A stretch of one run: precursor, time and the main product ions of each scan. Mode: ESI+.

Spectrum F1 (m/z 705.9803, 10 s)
Low [<10%]: 582.0264, 622.0275, 685.9747 | Mid [10-50%]: 602.0249, 645.0118, 705.9786 | High [>50%]: 644.0102

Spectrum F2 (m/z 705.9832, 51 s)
Low [<10%]: 603.0390, 622.0319 | Mid [10-50%]: 602.0239, 645.0164, 705.9803 | High [>50%]: 644.0108

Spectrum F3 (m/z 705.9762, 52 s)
Low [<10%]: 582.0114, 622.0312 | Mid [10-50%]: 602.0250, 645.0164, 705.9768 | High [>50%]: 644.0093

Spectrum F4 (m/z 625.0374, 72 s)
Low [<10%]: 393.9707, 455.9868, 475.9950, 477.9897, 558.0176 | Mid [10-50%]: 540.0055, 623.0319 | High [>50%]: 622.0289

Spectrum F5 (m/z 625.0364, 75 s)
Low [<10%]: 393.9696, 475.9955, 477.9898, 558.0159 | Mid [10-50%]: 540.0060, 623.0322 | High [>50%]: 622.0288

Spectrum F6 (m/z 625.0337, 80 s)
Low [<10%]: 393.9719, 455.9868, 475.9943, 477.9894, 558.0180 | Mid [10-50%]: 540.0067, 623.0317 | High [>50%]: 622.0289

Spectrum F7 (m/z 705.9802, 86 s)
Low [<10%]: 622.0307 | Mid [10-50%]: 602.0221, 645.0173, 705.9816 | High [>50%]: 644.0126

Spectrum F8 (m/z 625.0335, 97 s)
Low [<10%]: 393.9711, 475.9940, 477.9899, 558.0162 | Mid [10-50%]: 540.0064, 623.0318 | High [>50%]: 622.0287

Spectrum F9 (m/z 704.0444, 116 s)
Low [<10%]: 80.9492, 603.0285, 685.9846 | Mid [10-50%]: 602.0198, 645.0107 | High [>50%]: 644.0123

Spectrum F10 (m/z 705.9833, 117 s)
Low [<10%]: 582.0207, 603.0452, 622.0267, 645.0128, 646.0226 | Mid [10-50%]: 602.0200, 705.9818 | High [>50%]: 644.0106

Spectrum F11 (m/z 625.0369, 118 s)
Low [<10%]: 393.9705, 455.9877, 475.9946, 477.9890, 558.0161 | Mid [10-50%]: 540.0057, 623.0318 | High [>50%]: 622.0288

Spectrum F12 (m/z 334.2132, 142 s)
Low [<10%]: 72.0817, 86.0975, 114.0931, 131.0004, 148.0499, 170.0684, 173.1252, 181.1002, 187.1430, 189.0747, 205.1087, 206.1151, 207.0649, 210.1026, 252.1092, 275.1034, 317.1839 | Mid [10-50%]: 188.1785, 334.2123 | High [>50%]: 147.0437, 204.1021

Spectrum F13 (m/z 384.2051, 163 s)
Low [<10%]: 81.0714, 123.1139, 133.0886, 136.0763, 139.0383, 144.0809, 147.1168, 196.1344, 233.0726, 260.1222, 270.0495, 277.1033, 295.1176, 328.0790, 381.6957, 382.1930 | Mid [10-50%]: 84.0809, 151.0399, 177.1126, 202.1071, 321.1262 | High [>50%]: 384.2045

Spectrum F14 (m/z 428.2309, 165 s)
Low [<10%]: 84.0828, 110.0706, 133.0862, 144.0782, 157.0985, 180.1014, 233.0731, 247.0826, 296.1571, 301.1491, 304.1372, 306.1081, 307.1233, 425.2240, 426.2126 | High [>50%]: 428.2306

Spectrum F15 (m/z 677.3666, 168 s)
Low [<10%]: 89.0588, 133.0873, 137.0586, 147.0459, 187.1055, 337.1794, 343.1543, 430.2042, 433.1840, 543.3118, 611.3160, 674.8572, 675.2595 | Mid [10-50%]: 674.3562 | High [>50%]: 677.3626

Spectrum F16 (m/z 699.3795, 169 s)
Low [<10%]: 89.0611, 137.0591, 147.0750, 151.0392, 171.1124, 177.1127, 204.0840, 274.0890, 344.1574, 375.2068, 447.7809, 457.1788, 644.0110, 655.1789, 696.8700, 697.3674 | Mid [10-50%]: 133.0868, 696.3633 | High [>50%]: 699.3770

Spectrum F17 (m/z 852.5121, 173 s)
Low [<10%]: 138.0540, 143.1197, 151.0379, 168.0637, 185.0925, 197.1250, 199.1068, 204.0884, 233.0759, 237.1265, 256.1655, 359.1595, 383.2367, 425.0759, 455.1850, 650.2149, 743.7767, 807.9979, 833.9547, 849.3228, 850.4873 | High [>50%]: 852.5097

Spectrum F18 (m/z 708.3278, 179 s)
Low [<10%]: 110.0975, 137.0599, 258.1496, 259.0975, 352.1522, 368.1488, 398.1837, 410.1949, 468.2550, 580.2704, 612.2776, 615.2985, 706.3183 | Mid [10-50%]: 147.0443, 151.0389, 397.1843, 467.2544, 611.2766, 614.2923 | High [>50%]: 396.1814, 613.2912, 708.3290

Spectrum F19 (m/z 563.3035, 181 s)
Low [<10%]: 152.0417, 161.0591, 259.0990, 323.0763, 371.1353, 375.1966, 379.1158, 390.1154, 395.1092, 399.1147, 417.0878, 418.1033, 510.3130, 560.4009, 561.2375, 561.3254 | Mid [10-50%]: 151.0392 | High [>50%]: 563.3043

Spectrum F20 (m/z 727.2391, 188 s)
Low [<10%]: 183.0672, 259.0968, 309.1138, 365.1373, 367.1508, 381.1949, 385.1560, 393.1351, 395.1180, 517.1855, 725.3049, 725.4364 | Mid [10-50%]: 137.0589, 152.0409, 153.0550, 379.1159, 380.1180, 382.1327, 384.1483 | High [>50%]: 151.0392, 381.1296, 383.1466

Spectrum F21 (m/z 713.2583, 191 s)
Low [<10%]: 175.0731, 179.0680, 297.1134, 311.1223, 313.1076, 321.1161, 333.1136, 339.1261, 343.1568, 351.1246, 363.1224, 369.1335, 377.1468, 499.1770, 711.4060 | Mid [10-50%]: 137.0588, 152.0434, 233.0806, 259.0999, 309.1144, 323.1280 | High [>50%]: 151.0392

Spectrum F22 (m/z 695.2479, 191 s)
Low [<10%]: 147.0439, 151.0755, 152.0429, 193.0505, 203.0710, 211.0607, 277.0867, 307.0952, 308.1019, 309.1114, 321.1129, 337.1058, 339.1255, 472.1480, 481.1684, 483.1813, 499.1740, 525.1954 | Mid [10-50%]: 137.0604, 259.0971, 471.1444 | High [>50%]: 151.0393

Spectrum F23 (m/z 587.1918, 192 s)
Low [<10%]: 299.1409, 405.2088, 419.2186 | Mid [10-50%]: 137.0605, 175.0393, 231.0672, 341.1046, 343.1671, 346.1894, 348.2055, 360.2093, 404.1948, 406.2142, 421.2353, 447.2148, 466.2306, 558.0167 | High [>50%]: 151.0390, 462.2029, 463.2083, 464.2174, 465.2251

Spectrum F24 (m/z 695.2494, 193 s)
Low [<10%]: 152.0426, 193.0501, 203.0723, 211.0612, 277.0837, 280.1196, 307.0957, 309.1117, 321.1120, 325.1094, 326.1129, 335.1275, 337.1086, 339.1205, 471.1425, 481.1717, 483.1813, 499.1758, 525.1902 | Mid [10-50%]: 137.0599, 259.0979 | High [>50%]: 151.0389

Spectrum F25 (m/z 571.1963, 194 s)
Low [<10%]: 218.0854, 231.0657, 245.1527, 257.0793, 322.1106, 387.1247, 429.1299, 553.1871, 569.2262 | Mid [10-50%]: 137.0607, 199.0412, 243.1029, 271.0961, 297.1113, 321.1112, 356.2681, 373.2729, 389.1370, 448.1461, 568.3298 | High [>50%]: 151.0385, 355.2623

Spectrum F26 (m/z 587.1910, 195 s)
Low [<10%]: 152.0416, 189.0546, 283.1008, 389.1338, 463.2058 | Mid [10-50%]: 137.0594, 175.0385, 231.0654, 285.1250, 297.1139, 299.1416, 321.1110, 339.0873, 343.1647, 417.1314, 463.1423, 464.2172, 465.2254, 558.0171, 568.2477, 585.2706 | High [>50%]: 151.0392

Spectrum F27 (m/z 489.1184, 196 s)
Low [<10%]: 137.0590, 201.0885, 227.1629, 243.0685, 260.1013, 294.0551, 304.0342, 323.0538, 343.1584, 344.1599, 367.0705, 487.2573 | Mid [10-50%]: 151.0392, 281.0468, 322.0430, 338.0744, 366.0649 | High [>50%]: 337.0701, 365.0651

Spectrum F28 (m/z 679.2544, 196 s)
Low [<10%]: 138.0630, 151.0738, 152.0430, 190.0557, 192.1035, 217.0853, 283.0925, 293.0836, 307.0954, 309.1104, 323.1314, 341.1346, 357.1703, 395.1091 | Mid [10-50%]: 137.0590, 205.0859, 308.1067, 321.1104, 326.1115, 339.1217, 369.1334 | High [>50%]: 151.0393

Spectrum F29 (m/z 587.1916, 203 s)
Low [<10%]: 152.0433, 195.0799, 223.0756, 227.1062, 256.1042, 284.1016, 343.1652, 389.1396, 407.1482, 408.1522, 464.2211, 558.0183, 584.1663 | Mid [10-50%]: 255.1013, 283.0969 | High [>50%]: 151.0392

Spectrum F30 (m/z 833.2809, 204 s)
Low [<10%]: 137.0602, 152.0420, 154.0574, 311.0938, 325.1085, 326.1111, 351.1194, 365.1335, 373.1731, 403.1202, 513.1918, 515.1737, 557.1810, 663.2254, 664.2321, 679.2162, 682.2388, 683.2421, 813.2539 | Mid [10-50%]: 153.0547, 681.2331 | High [>50%]: 151.0393

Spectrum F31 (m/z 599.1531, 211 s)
Low [<10%]: 147.0440, 285.1205, 297.1097, 313.1570, 471.2350, 596.2003 | Mid [10-50%]: 151.0385, 299.1401, 597.2013 | High [>50%]: 599.1506

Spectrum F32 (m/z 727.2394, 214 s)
Low [<10%]: 137.0588, 152.0416, 259.0954, 297.1135, 315.2013, 317.1380, 317.2063, 319.1849, 319.2299, 321.1701, 323.1452, 356.2631, 365.1386, 386.1246, 387.1178, 432.2864, 447.2540, 499.1640, 500.1801 | Mid [10-50%]: 355.2637, 431.2745 | High [>50%]: 151.0392

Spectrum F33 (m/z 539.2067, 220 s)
Low [<10%]: 138.0629, 163.0752, 187.0752, 201.0912, 303.1031, 307.0948, 313.0869, 315.1005, 318.1221, 322.1163, 334.1167 | Mid [10-50%]: 137.0603, 175.0759, 191.0706, 317.1166, 321.1131, 333.1125, 335.1272, 347.1284, 349.1430, 359.1273 | High [>50%]: 151.0392

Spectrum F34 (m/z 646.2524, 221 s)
Low [<10%]: 175.0755, 265.0864, 277.0864, 291.1021, 299.1253, 303.1018, 307.0973, 309.1111, 317.1188, 336.1314, 347.1276, 349.1427, 507.1792, 521.1974 | Mid [10-50%]: 137.0601, 187.0755, 201.0913, 298.1160, 321.1116, 333.1117, 335.1288 | High [>50%]: 297.1125

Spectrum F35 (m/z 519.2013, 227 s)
Low [<10%]: 137.0601, 151.0741, 159.0802, 163.0737, 173.0621, 175.0771, 187.0777, 189.0917, 201.0956, 215.0725, 259.0961, 297.1135, 333.1106, 349.1428, 355.1140, 474.1943, 517.3160 | Mid [10-50%]: 151.0397, 205.0849, 234.0847, 473.1939 | High [>50%]: 233.0809

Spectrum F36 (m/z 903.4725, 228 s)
Low [<10%]: 138.0551, 149.1339, 151.0391, 271.0905, 274.0967, 463.1367, 703.2582, 901.2836, 901.4542 | High [>50%]: 903.4729

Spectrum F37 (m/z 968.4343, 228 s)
Low [<10%]: 138.0554, 147.0456, 151.0377, 204.0899, 397.1828, 410.1951, 465.2383, 613.2911, 614.2911, 670.3415, 816.3823, 817.3890, 820.3783, 821.3759, 825.4034, 966.4086 | Mid [10-50%]: 396.1837, 823.3974, 824.4023, 968.4352 | High [>50%]: 822.3962

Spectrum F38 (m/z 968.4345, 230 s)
Low [<10%]: 126.0537, 151.0392, 168.0650, 169.0642, 199.1092, 274.0929, 275.0938, 297.1115, 321.1122, 410.1958, 644.0129, 670.3585, 821.3879, 823.3417 | Mid [10-50%]: 138.0542, 204.0863, 396.1805, 820.3743, 823.3962, 824.4014, 968.4279 | High [>50%]: 822.3952

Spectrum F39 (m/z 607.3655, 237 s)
Low [<10%]: 180.1004, 211.1419, 277.0868, 317.1529 | Mid [10-50%]: 151.0388 | High [>50%]: 607.3660

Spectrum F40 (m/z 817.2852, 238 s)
Low [<10%]: 152.0430, 154.0598, 311.0962, 325.1075, 328.0869, 339.1237, 351.1232, 362.1127, 538.1578, 539.1678 | Mid [10-50%]: 259.0971, 301.1076, 327.0878, 497.1592, 498.1686, 499.1721, 662.2127, 663.2222, 664.2277, 665.2435 | High [>50%]: 151.0394, 153.0547

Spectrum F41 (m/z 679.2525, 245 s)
Low [<10%]: 138.0633, 293.0792, 323.1305, 338.1211, 340.1249, 363.1184, 365.1378, 375.1208 | Mid [10-50%]: 137.0598, 152.0424, 153.0533, 259.0969, 297.1111, 307.0970, 325.1089, 339.1222, 364.1285, 509.1942, 527.2074, 677.2363, 679.2505 | High [>50%]: 151.0391

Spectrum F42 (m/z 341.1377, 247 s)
Low [<10%]: 129.0709, 137.0596, 152.0420, 159.0793, 339.1216 | Mid [10-50%]: 157.0651, 174.0682, 217.0852, 218.0927, 267.1047, 282.0849, 295.0970, 298.1175, 307.0988, 309.1074, 310.1200, 326.1132, 341.1345 | High [>50%]: 151.0398, 189.0906, 297.1145, 325.1064

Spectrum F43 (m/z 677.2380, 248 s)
Low [<10%]: 265.0859, 297.1107, 320.1041, 327.1226, 339.1268, 352.1264, 525.1939 | Mid [10-50%]: 137.0590, 152.0415, 294.0849, 319.0964, 323.1276, 326.1152, 351.1222, 375.1242, 437.1904, 526.1966, 527.2021, 677.2408 | High [>50%]: 151.0392, 293.0815, 325.1077

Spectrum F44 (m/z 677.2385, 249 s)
Low [<10%]: 152.0422, 153.0560, 294.0846, 326.1095, 338.1489, 339.1224, 351.1220, 363.1242, 499.1753 | Mid [10-50%]: 137.0596, 265.0847, 293.0812, 297.1125, 319.0957, 337.1432, 364.1302, 365.1349, 526.1977, 527.2070, 677.2396 | High [>50%]: 151.0391, 325.1080

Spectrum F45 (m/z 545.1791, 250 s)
Low [<10%]: 108.0213, 152.0432, 153.0546, 219.1006, 239.0704, 241.0861, 334.1198, 337.1120, 363.1228, 366.1411, 375.1215, 391.1129, 393.1306, 403.1107, 499.1361, 543.1694 | Mid [10-50%]: 221.1185, 333.1118, 364.1302, 365.1395, 545.1757 | High [>50%]: 151.0390

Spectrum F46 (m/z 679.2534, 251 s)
Mid [10-50%]: 131.0492, 152.0419, 153.0553, 159.0439, 191.0717, 293.0805, 297.1130, 325.1079, 337.1453, 362.1150, 363.1226, 365.1343, 401.1386, 525.1907, 526.1970, 527.2062, 528.2082, 677.2431 | High [>50%]: 137.0598, 151.0395, 351.1569, 364.1308

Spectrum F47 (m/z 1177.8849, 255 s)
Low [<10%]: 339.2684, 359.2859, 376.2936 | Mid [10-50%]: 358.2827, 375.2898 | High [>50%]: 357.2792

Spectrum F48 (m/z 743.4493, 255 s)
Low [<10%]: 275.1956, 351.2116, 353.1734, 355.2480, 357.1641, 358.2836, 369.1620, 417.2916, 431.2488, 432.2554, 434.2893, 449.2425, 450.2595 | Mid [10-50%]: 352.1585, 357.2765, 416.2869, 433.2949 | High [>50%]: 351.1565, 415.2817

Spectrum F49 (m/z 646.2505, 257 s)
Low [<10%]: 151.0740, 202.0957, 265.0851, 291.1024, 299.1238, 303.1018, 309.1118, 317.1164, 334.1174, 348.1336, 521.1979 | Mid [10-50%]: 137.0590, 175.0756, 187.0759, 201.0906, 298.1148, 321.1122, 323.1280, 333.1116, 335.1268, 347.1278 | High [>50%]: 297.1125

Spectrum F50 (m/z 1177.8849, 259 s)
Low [<10%]: 339.2687, 359.2859, 376.2935, 767.5819, 786.5953 | Mid [10-50%]: 358.2829, 375.2898, 785.5919 | High [>50%]: 357.2795

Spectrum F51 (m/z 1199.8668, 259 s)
Low [<10%]: 417.2889, 433.2928, 434.2965, 808.5781, 809.5806 | Mid [10-50%]: 416.2861, 807.5739 | High [>50%]: 415.2826

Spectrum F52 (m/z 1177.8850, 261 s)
Low [<10%]: 138.0543, 151.0405, 168.0676, 204.0881, 274.0905, 339.2693, 359.2837, 376.2936, 785.5925, 786.5961 | Mid [10-50%]: 358.2833, 375.2891 | High [>50%]: 357.2794

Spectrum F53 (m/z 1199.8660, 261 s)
Low [<10%]: 167.0346, 168.0646, 186.0785, 205.0918, 274.0922, 292.1071, 366.1422, 367.1527, 413.2623, 417.2893, 805.4100, 808.5801, 1015.1067 | Mid [10-50%]: 138.0555, 204.0879, 416.2852, 433.2919, 807.5770 | High [>50%]: 415.2835

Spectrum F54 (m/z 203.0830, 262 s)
Low [<10%]: 91.0563, 122.0364, 124.0488, 132.9960, 136.9334, 138.0656, 147.9851, 151.0746, 160.0267, 165.9949, 169.0174, 180.0088, 198.0184 | Mid [10-50%]: 161.9954, 197.0114 | High [>50%]: 123.0439, 137.0593, 160.9907, 179.0016

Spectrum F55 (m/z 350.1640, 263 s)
Low [<10%]: 123.0447, 138.0643, 147.0793, 147.1178, 147.9830, 151.0750, 159.0422, 194.0749, 207.1382, 248.0714, 262.0509, 266.0829, 284.0924 | Mid [10-50%]: 133.0644, 160.9912, 175.1124, 179.0011, 197.0117, 203.0824, 298.0512, 316.0625 | High [>50%]: 137.0597

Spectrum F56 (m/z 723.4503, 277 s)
Low [<10%]: 127.0392, 239.2346, 401.2868 | High [>50%]: 723.4498

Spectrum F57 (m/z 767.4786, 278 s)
Low [<10%]: 142.9366, 441.0857 | Mid [10-50%]: 151.0408, 765.3904 | High [>50%]: 767.4789

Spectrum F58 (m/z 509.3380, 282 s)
Low [<10%]: 137.0622, 161.1359, 166.0874, 175.1112, 220.1910, 328.1885, 395.2272, 507.3216 | Mid [10-50%]: 219.1765, 383.2467, 385.2584 | High [>50%]: 384.2534

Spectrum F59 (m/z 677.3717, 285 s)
Low [<10%]: 137.0598, 151.0399, 307.0886, 340.1339, 499.1855, 515.3207, 516.3177 | High [>50%]: 677.3716

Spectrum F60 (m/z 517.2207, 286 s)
Low [<10%]: 86.0963, 144.9338, 314.2776, 397.2683, 419.2592, 460.2517 | Mid [10-50%]: 146.9810, 313.2733, 459.2489 | High [>50%]: 142.9387
